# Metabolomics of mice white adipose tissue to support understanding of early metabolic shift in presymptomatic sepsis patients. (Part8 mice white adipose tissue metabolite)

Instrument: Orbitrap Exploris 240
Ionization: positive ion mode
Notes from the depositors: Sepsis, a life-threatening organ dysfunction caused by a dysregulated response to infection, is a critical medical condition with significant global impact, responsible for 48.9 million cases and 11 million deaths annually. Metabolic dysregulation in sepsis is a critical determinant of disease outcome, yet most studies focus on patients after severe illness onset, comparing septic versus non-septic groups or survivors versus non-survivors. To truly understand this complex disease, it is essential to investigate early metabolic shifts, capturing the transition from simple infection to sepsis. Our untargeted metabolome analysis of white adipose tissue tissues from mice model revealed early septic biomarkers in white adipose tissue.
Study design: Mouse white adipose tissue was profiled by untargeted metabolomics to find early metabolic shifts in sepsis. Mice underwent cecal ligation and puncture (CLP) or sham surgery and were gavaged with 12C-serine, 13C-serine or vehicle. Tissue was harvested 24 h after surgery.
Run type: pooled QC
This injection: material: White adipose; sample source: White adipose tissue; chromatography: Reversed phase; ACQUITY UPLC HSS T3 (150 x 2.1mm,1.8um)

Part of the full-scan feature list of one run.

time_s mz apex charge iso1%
798 132.958 2.1e6 - -
802 87.080 2.6e7 - -
804 72.081 4.7e6 - -
808 73.065 6.1e6 - -
808 132.958 2.0e6 1 3
809 87.080 2.6e7 - -
815 73.065 5.9e6 - -
822 87.080 2.7e7 - -
822 101.096 5.3e6 - -
823 73.065 6.1e6 - -
827 87.080 2.6e7 - -
834 87.080 2.5e7 - -
842 73.065 6.4e6 - -
842 101.096 5.2e6 - -
852 73.065 6.2e6 - -
855 87.080 2.7e7 - -
856 97.076 1.2e6 - -
860 87.080 2.6e7 - -
861 73.065 6.2e6 - -
863 87.080 2.5e7 - -
879 312.326 2.7e6 - -
882 73.065 6.0e6 - -
890 87.080 2.6e7 - -
892 87.080 2.7e7 - -
892 73.065 6.3e6 - -
896 87.080 2.6e7 - -
